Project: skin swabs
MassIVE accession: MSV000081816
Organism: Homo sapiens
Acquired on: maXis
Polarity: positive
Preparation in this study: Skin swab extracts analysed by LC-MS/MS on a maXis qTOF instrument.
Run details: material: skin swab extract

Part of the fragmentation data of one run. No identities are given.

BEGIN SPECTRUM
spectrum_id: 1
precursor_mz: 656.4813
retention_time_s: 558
173.1515,100
115.1095,81
231.1942,64
233.1670,44
214.1543,43
117.0896,35
174.1528,31
330.2412,30
81.0285,27
175.1301,26
243.1733,25
487.3139,24
347.2819,22
601.4294,18
371.2381,18
301.2149,17
309.2238,15
289.2379,15
185.1321,14
372.2462,14
116.1135,13
251.1835,13
END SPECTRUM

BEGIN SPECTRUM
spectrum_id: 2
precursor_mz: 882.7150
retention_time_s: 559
145.1209,100
289.2349,88
865.7144,35
217.1744,27
466.1605,27
866.6989,26
226.1008,24
505.4089,21
361.2921,20
573.4045,20
816.0604,20
434.3812,20
377.2996,20
433.3444,20
727.9229,20
228.1173,19
711.1898,19
655.8292,18
265.1094,18
593.4245,18
651.4235,18
546.0781,17
END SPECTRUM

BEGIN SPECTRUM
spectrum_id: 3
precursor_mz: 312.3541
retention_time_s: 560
312.3587,100
229.1202,17
228.1202,13
254.1405,11
163.1406,6
182.0785,6
247.9154,5
267.1556,5
END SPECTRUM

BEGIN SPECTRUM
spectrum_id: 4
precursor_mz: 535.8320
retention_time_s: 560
489.8101,100
318.7934,44
282.2804,39
408.7784,35
274.8023,35
512.8240,32
363.8033,25
426.7927,23
316.7967,21
244.7909,20
471.7936,20
451.7883,19
453.7789,17
319.8021,17
96.0542,17
487.8194,16
454.7672,15
470.5203,15
533.4302,14
188.8757,14
207.8974,14
387.1724,14
END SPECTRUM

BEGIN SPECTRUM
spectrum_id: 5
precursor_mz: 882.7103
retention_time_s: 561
145.1191,100
882.7197,89
865.6954,53
289.2343,48
577.4633,42
505.4091,24
290.2308,19
434.3545,19
361.3120,17
650.5228,14
561.4696,14
217.1786,13
146.1205,12
771.5278,12
300.0940,12
880.9739,11
669.9694,11
677.9299,9
709.1041,9
312.2140,9
579.4897,9
290.2674,9
END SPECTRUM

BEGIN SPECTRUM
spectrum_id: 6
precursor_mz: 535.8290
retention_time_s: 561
489.8053,100
363.7863,60
318.7886,56
408.7838,53
282.2738,52
281.2928,52
381.7982,47
274.7973,38
487.8073,33
316.7916,31
494.8089,29
491.8170,28
471.8059,27
453.7816,26
319.8013,25
512.8279,25
228.1224,23
206.8876,22
490.8031,21
299.3028,21
283.2870,21
251.0455,20
END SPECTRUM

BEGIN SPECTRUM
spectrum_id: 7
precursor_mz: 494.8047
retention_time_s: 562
228.1248,100
318.7947,98
489.8118,94
319.7885,79
471.8350,72
471.7855,61
270.3120,58
274.7970,54
201.8672,51
218.8621,49
379.8235,47
292.8116,46
325.8370,44
229.8010,43
356.1297,42
290.8206,40
271.3276,39
242.2774,37
301.9240,37
426.8002,36
409.8489,35
262.7942,33
END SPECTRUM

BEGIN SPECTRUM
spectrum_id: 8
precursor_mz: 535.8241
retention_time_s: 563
282.2765,100
489.8029,68
318.7945,65
363.7862,57
471.7983,52
274.8008,49
228.1167,49
512.8124,30
381.8047,30
299.3083,29
453.7787,27
281.2920,27
359.8152,26
98.9836,24
316.8037,23
302.0038,21
173.0748,21
142.0661,20
490.7961,20
469.8027,19
282.3194,19
284.2820,19
END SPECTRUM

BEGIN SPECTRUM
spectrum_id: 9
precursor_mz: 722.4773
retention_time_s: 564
663.4539,100
664.4637,52
495.2664,47
439.2025,32
551.3321,29
327.0726,29
607.3915,29
383.1382,14
665.4759,13
685.4348,13
608.3954,13
97.0644,11
552.3293,11
575.3290,10
496.2671,9
440.2078,8
229.1257,7
663.3719,7
291.2520,7
681.9304,7
231.0152,7
719.4194,7
END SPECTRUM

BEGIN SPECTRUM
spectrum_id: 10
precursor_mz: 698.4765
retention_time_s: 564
696.5072,100
173.1516,53
696.0246,38
342.9503,25
185.1381,24
415.0016,22
174.1484,21
350.0470,20
357.1848,20
659.5193,20
339.7030,19
428.9906,19
228.1221,18
289.2291,17
255.1461,17
536.3102,16
443.2911,16
115.1119,16
427.3017,16
565.6769,16
688.0096,16
189.1306,14
END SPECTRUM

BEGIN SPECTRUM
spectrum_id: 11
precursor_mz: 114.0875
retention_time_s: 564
114.0891,100
114.3544,4
END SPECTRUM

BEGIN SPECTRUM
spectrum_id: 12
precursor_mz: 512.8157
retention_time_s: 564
228.1139,100
274.8027,39
471.3493,34
253.2646,31
400.3140,31
511.0201,30
174.8776,30
366.0471,29
471.8165,29
471.9852,28
510.4029,26
230.1218,25
468.1391,23
489.8177,23
300.0358,22
298.0630,21
343.1722,19
318.7886,19
408.7889,19
488.7776,19
281.9503,18
174.9654,18
END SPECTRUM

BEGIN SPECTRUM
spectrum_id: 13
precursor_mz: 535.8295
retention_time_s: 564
318.7867,100
489.8088,94
408.7835,75
471.7970,57
282.2790,51
363.7993,30
512.8153,28
409.7804,27
454.7823,26
246.8012,23
273.7941,23
343.8125,22
281.2967,21
381.7941,21
274.7969,18
299.3146,18
336.7958,17
238.1474,16
289.7928,15
534.2424,15
478.4075,14
217.8020,14
END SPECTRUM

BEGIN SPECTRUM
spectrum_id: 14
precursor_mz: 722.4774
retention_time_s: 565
663.4534,100
664.4552,56
551.3234,41
495.2676,41
439.2014,31
607.3876,23
685.4329,22
383.1385,15
665.4557,14
552.3259,13
608.3972,12
496.2661,11
440.2039,9
327.0789,6
328.0845,5
END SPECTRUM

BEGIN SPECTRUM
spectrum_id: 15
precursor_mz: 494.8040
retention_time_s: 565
489.8030,100
318.7884,91
274.8023,75
471.7902,63
228.1146,53
123.0497,41
381.7961,35
267.1974,34
287.7931,34
363.7758,33
453.7849,33
322.3014,31
475.3972,30
217.8005,30
216.8745,29
317.7931,27
289.1258,26
262.8283,25
426.8049,25
189.0722,25
271.3215,25
453.7534,25
END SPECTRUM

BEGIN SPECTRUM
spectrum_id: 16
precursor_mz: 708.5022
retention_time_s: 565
708.5088,100
663.4496,59
495.2655,47
439.2007,44
664.4532,41
607.3970,32
608.3936,27
551.3257,27
117.0898,21
706.4712,20
383.1540,18
552.3183,18
496.2777,18
440.1967,11
552.3812,10
349.2568,9
327.0647,8
175.1483,7
609.3926,7
164.8996,7
249.0568,7
285.2823,7
END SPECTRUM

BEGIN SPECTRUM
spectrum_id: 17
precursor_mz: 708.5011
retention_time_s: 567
708.5082,100
607.3885,83
495.2657,83
663.4531,79
439.2018,73
551.3257,67
608.3938,42
552.3248,26
664.4564,23
115.1089,21
173.1558,18
687.4608,16
496.2747,15
665.4698,15
327.0721,14
173.1112,13
383.1328,13
706.9781,11
609.4026,10
174.1529,10
596.3421,9
101.0932,9
END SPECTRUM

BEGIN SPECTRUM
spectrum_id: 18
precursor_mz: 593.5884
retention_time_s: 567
310.3109,100
327.3353,38
309.3282,27
328.3340,18
311.3161,11
458.3008,9
353.1675,8
590.3835,8
230.1206,8
591.5107,8
338.3668,7
590.4421,7
264.2667,6
413.8184,6
561.0776,6
228.1231,6
557.9978,5
547.3019,5
591.4058,5
547.4604,5
299.0617,5
572.9891,5
END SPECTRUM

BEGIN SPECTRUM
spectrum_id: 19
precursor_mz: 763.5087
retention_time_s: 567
101.0691,100
98.0695,39
102.0719,20
698.9989,20
698.4880,15
495.2600,12
307.2637,11
699.4846,11
563.3768,11
306.3127,11
322.9806,10
335.2129,10
117.0869,10
627.8989,10
738.8126,10
162.1036,10
192.8951,9
283.1797,9
227.1340,9
163.0800,9
247.0369,9
663.4404,9
END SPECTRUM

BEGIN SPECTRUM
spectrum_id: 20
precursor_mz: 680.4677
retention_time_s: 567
117.0893,100
663.4538,92
173.1510,61
115.1103,53
439.1996,53
174.1557,47
607.3845,41
495.2670,34
175.1329,34
551.3214,33
383.1332,32
327.0816,29
440.2039,27
256.2694,25
292.2277,23
234.1735,20
677.5092,20
231.1897,18
664.4708,18
677.7703,18
496.2625,17
620.4069,17
END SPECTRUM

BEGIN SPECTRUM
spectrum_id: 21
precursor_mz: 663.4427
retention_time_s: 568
663.4490,100
495.2618,96
439.2018,53
551.3263,53
327.0735,48
607.3813,37
383.1377,30
496.2627,21
228.1145,11
328.0802,11
552.3507,9
440.2041,9
251.0457,8
115.1112,7
320.7955,7
499.0284,7
497.2666,7
608.4016,7
441.1950,7
384.1496,7
552.3168,7
553.3906,7
END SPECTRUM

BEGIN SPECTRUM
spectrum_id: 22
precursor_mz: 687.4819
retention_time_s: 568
685.4330,100
173.1520,87
115.1094,59
117.0895,32
214.1532,30
175.1313,30
231.1935,28
243.1740,27
233.1705,22
429.2771,17
487.3214,13
185.1337,13
174.1575,13
485.3396,12
101.0961,12
116.1113,12
427.2991,12
272.1974,12
371.2393,12
311.2142,11
369.2586,11
301.2124,10
END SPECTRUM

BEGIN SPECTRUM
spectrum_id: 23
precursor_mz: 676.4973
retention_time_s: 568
173.1504,100
233.1740,90
117.0897,83
115.1102,81
175.1311,66
231.1928,36
291.2128,21
101.0950,18
407.3020,18
99.0788,12
176.1376,12
327.0790,12
177.1519,11
350.2530,10
425.9871,9
541.3754,9
231.1567,9
349.2471,8
119.0950,8
116.1129,8
615.5744,7
309.2799,7
END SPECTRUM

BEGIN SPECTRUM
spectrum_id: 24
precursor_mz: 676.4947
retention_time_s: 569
117.0894,100
173.1522,81
175.1309,56
233.1727,45
231.1931,20
115.1093,18
115.0718,16
291.2070,16
159.1375,15
101.0950,10
349.2616,10
407.2964,10
467.8075,8
234.1841,8
411.3262,7
176.1361,7
555.3674,7
87.0426,6
175.1550,6
523.3700,6
660.6641,6
177.1082,6
END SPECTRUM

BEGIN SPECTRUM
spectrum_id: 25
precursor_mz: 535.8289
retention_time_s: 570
489.8061,100
273.7925,59
471.8016,42
282.2746,40
318.7966,39
426.7967,31
449.8147,31
334.8082,30
381.8014,28
487.7986,28
274.7982,25
408.7877,24
275.7979,23
406.7892,22
507.8228,20
512.8243,20
299.3008,19
267.0074,17
335.8323,17
280.0739,17
324.9636,17
98.9759,16
END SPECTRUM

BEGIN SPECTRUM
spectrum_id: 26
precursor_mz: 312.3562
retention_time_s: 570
312.3596,100
310.3216,12
134.0387,11
255.1564,10
295.2222,10
250.1698,10
295.2928,9
209.1121,9
286.1732,8
288.9858,7
267.0482,7
171.1525,4
293.2415,3
END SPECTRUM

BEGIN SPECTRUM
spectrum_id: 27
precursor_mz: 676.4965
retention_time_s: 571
173.1525,100
115.1102,85
175.1335,77
233.1783,35
117.0911,32
465.3417,26
292.2330,23
173.1134,22
228.1156,20
118.0918,17
159.1357,16
231.2072,15
349.2715,15
291.2144,14
157.1171,14
289.2395,13
204.1509,12
507.3408,12
204.0583,12
639.0006,11
189.1517,11
116.1088,11
END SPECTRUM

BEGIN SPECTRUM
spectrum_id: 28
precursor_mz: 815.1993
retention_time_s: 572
355.0694,100
299.0601,56
356.0683,44
281.0448,42
429.0861,42
373.0769,39
357.0665,32
225.0446,30
698.9973,28
266.9964,27
424.1528,27
638.9599,24
285.0054,24
176.1317,23
416.0387,22
503.1280,22
564.4664,21
355.1119,20
537.8896,20
731.8420,20
241.0922,19
584.4211,19
END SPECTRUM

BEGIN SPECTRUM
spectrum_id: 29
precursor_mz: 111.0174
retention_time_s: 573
111.0188,100
101.0048,26
106.0123,25
92.9972,17
99.9520,16
97.9960,14
107.0124,6
END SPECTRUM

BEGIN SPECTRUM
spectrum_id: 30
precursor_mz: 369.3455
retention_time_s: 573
369.3481,100
123.1239,60
111.1309,43
242.1044,40
219.2128,39
97.1010,37
177.1503,37
175.1416,36
139.0891,33
228.1194,32
236.2465,31
173.1416,31
367.2673,26
261.1484,24
247.2443,23
284.9982,22
186.9850,21
310.9632,21
324.9269,14
203.1741,13
367.2976,8
255.1226,6
END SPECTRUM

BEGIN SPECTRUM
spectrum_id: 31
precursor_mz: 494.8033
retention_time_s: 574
318.7864,100
489.8040,95
274.8041,59
453.7785,52
319.7959,50
471.7986,45
487.8190,44
446.9182,44
118.1203,38
243.1167,36
410.9122,36
118.9923,35
363.7983,35
246.8012,32
280.8239,31
409.8058,31
292.2050,30
395.7937,29
214.7898,27
269.2963,27
337.0738,27
337.1521,26
END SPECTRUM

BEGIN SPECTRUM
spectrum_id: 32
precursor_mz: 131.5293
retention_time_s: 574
121.9664,100
124.9623,27
118.8353,8
END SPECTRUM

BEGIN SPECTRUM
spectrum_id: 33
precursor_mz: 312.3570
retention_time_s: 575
312.3587,100
271.7861,11
297.1785,9
139.0736,8
290.0255,6
284.0645,5
184.9609,5
293.1672,4
255.2229,4
END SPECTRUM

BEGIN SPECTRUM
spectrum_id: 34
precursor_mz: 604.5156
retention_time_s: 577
176.1305,100
179.0013,95
213.9309,78
289.1488,78
286.0841,75
446.8441,68
552.9048,65
514.9462,63
445.2734,61
380.2426,59
210.9394,56
379.7332,55
463.3820,53
235.1722,51
175.0834,48
337.1223,45
228.1186,43
244.8153,42
198.0073,39
278.0643,32
326.2995,32
537.5280,32
END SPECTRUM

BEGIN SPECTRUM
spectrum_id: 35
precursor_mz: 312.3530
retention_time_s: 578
156.1424,100
288.1078,73
310.3111,66
290.8390,53
310.1434,47
END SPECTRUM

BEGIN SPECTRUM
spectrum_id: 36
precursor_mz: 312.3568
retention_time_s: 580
312.3604,100
76.0722,12
267.1445,11
180.8696,10
189.0685,9
272.0132,7
310.3349,7
82.9418,6
285.1270,6
284.0562,6
213.0665,5
228.1254,5
310.3089,5
179.9833,4
270.9852,3
END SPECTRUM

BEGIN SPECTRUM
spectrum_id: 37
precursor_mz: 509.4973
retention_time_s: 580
282.2791,100
283.2748,53
254.2426,45
265.1880,44
299.2942,30
371.4529,26
339.2055,25
485.8148,23
184.2277,22
133.9757,22
507.3224,22
271.2706,21
226.2148,21
205.1621,20
469.3767,20
281.2871,19
319.9840,19
82.9864,18
243.2221,18
270.3074,17
208.8733,17
310.3179,17
END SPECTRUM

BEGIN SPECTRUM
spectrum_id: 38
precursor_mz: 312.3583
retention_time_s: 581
312.3626,100
170.9960,12
310.2278,11
288.0592,10
144.0894,10
228.1176,10
80.9485,8
116.9536,7
288.1154,7
END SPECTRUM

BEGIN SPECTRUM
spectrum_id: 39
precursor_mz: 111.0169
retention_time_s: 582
111.0181,100
111.0644,46
110.0685,40
111.0864,19
110.0518,17
END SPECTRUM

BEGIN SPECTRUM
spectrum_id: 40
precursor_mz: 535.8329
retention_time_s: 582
489.7995,100
282.2753,65
453.7810,60
318.7892,55
363.7823,53
471.7974,43
487.8138,39
533.4424,39
274.7993,32
490.8102,31
469.8032,29
228.7940,24
381.8029,24
319.8009,23
406.7799,23
306.8004,23
281.1904,22
363.8481,21
293.0047,21
225.0186,20
411.9246,20
116.9940,19
END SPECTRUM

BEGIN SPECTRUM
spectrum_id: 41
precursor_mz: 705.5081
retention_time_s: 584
115.1105,100
173.1496,78
175.1309,78
117.0876,67
159.1310,38
465.3342,36
349.2581,32
407.2992,31
231.1940,30
233.1786,29
87.0428,20
173.1792,20
275.9561,20
703.9930,18
101.0931,17
115.0747,17
292.2181,17
241.9460,16
557.9542,15
641.5143,15
669.1791,14
273.2142,12
END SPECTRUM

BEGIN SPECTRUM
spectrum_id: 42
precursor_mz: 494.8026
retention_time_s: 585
489.8086,100
270.3120,73
471.7909,72
318.7927,71
229.1199,61
291.8143,60
487.8055,56
477.4689,55
322.0117,51
454.7871,51
97.0990,49
287.0315,49
316.0565,48
256.7951,47
408.8047,47
296.7647,42
427.7904,42
290.7420,42
81.0282,41
274.8147,40
315.8268,40
273.7776,38
END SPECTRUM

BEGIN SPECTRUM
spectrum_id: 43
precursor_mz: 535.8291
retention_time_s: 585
489.8000,100
318.7917,82
408.7849,75
471.7900,69
453.7858,57
282.2725,57
512.8204,49
363.7876,48
319.7966,38
426.7956,35
487.8034,31
273.7872,30
274.7871,28
469.7893,28
245.8044,27
379.8037,27
229.7983,26
261.8878,21
507.8090,20
406.8058,20
489.7120,18
501.0742,18
END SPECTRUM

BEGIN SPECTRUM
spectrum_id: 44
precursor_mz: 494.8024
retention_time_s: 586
318.7896,100
489.8010,89
453.7804,67
290.8003,48
487.8072,40
381.8014,40
336.7968,36
319.7979,34
363.7900,33
493.2301,32
451.7791,32
338.3368,27
454.2163,27
360.8286,27
471.7898,27
80.9456,26
202.8711,25
465.7804,25
268.0321,24
137.1311,24
459.3282,24
320.9013,23
END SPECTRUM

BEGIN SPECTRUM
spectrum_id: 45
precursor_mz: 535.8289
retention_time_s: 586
489.8064,100
363.7888,71
282.2746,61
381.7994,51
408.7811,38
318.7852,32
272.8083,30
487.8037,29
453.7811,29
274.7966,28
379.7790,26
244.2285,25
316.7935,24
336.8054,24
512.8354,24
260.0532,19
172.8586,18
291.1625,18
508.8471,17
201.8675,17
271.1223,17
288.8145,16
END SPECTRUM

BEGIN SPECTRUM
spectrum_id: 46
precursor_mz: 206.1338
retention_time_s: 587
206.1372,100
102.0566,11
188.1186,7
170.1167,6
76.0719,6
163.9642,5
162.9693,4
188.0807,4
124.1091,4
199.9840,3
137.0771,3
151.9639,3
135.9680,3
189.1396,2
189.1224,2
END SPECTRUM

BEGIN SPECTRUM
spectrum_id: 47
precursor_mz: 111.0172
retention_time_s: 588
87.0015,100
111.0150,15
END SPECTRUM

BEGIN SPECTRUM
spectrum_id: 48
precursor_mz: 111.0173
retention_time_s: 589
93.0084,100
END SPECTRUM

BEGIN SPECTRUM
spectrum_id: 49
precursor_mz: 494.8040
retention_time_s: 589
489.8059,100
471.7928,39
318.7914,31
289.0768,29
228.1173,27
381.7988,26
289.7905,25
148.9114,25
274.8049,25
408.7885,21
363.8004,20
424.8011,19
199.7938,19
319.7927,17
411.9355,17
246.7912,15
488.8120,15
174.8638,15
239.9933,15
190.8715,14
288.7959,14
207.0277,14
END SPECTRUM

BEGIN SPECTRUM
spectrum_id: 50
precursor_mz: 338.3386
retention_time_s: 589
338.3368,100
235.2124,36
308.0945,34
121.1035,32
279.2047,30
139.1475,26
286.2935,24
282.1833,23
97.0988,23
336.1624,22
218.0025,19
254.8206,16
257.2138,7
197.0663,5
257.0494,5
299.0190,4
END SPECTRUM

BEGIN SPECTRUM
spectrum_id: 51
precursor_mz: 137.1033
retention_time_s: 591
137.1062,100
79.0222,23
109.1033,21
80.9492,15
END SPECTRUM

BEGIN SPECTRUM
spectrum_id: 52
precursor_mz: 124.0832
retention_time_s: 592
124.0854,100
115.9631,1
END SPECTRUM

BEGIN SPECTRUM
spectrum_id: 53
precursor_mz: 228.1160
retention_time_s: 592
228.1181,100
101.9588,16
145.9515,12
182.9588,12
223.9849,11
211.1263,7
175.1405,3
END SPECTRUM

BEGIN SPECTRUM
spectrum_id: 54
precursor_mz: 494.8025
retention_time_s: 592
489.8012,100
274.7969,89
453.7873,70
471.7953,56
280.8696,52
451.8024,50
335.2248,50
490.7993,48
437.2415,47
435.3582,46
469.8767,46
479.3668,44
479.2671,38
243.1948,37
446.8811,37
107.9657,35
287.9682,35
475.3611,33
197.1535,33
319.7893,33
348.1147,33
282.2766,32
END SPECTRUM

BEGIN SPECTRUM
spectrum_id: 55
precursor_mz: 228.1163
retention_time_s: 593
228.1176,100
168.0738,10
155.9738,9
187.9748,6
200.9768,6
END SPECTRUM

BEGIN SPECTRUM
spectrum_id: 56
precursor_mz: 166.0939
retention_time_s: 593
166.0967,100
124.0842,22
125.0741,20
124.0547,8
97.0590,7
139.0857,7
119.0821,3
END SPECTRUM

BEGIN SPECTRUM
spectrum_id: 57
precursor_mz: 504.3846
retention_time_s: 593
468.4232,100
177.1648,84
123.1158,74
354.2482,54
422.3339,41
248.2470,40
344.0275,40
333.2208,37
463.0411,34
220.1747,33
107.0835,33
469.4157,33
175.1560,32
265.1678,31
354.2849,31
432.7447,30
82.9445,30
218.1317,30
366.2509,30
384.7409,29
100.0727,29
249.9068,28
END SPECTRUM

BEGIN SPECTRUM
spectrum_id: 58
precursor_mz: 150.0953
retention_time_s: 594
119.0855,100
109.0731,58
80.9480,50
133.0693,42
134.8209,18
END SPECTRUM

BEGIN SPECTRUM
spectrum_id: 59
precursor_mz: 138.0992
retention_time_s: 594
138.1013,100
80.9442,46
121.0820,25
96.0573,24
79.0163,19
135.9880,19
108.9593,16
END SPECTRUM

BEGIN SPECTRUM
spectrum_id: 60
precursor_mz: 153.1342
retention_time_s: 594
153.1375,100
123.0516,6
94.0645,6
124.0816,4
END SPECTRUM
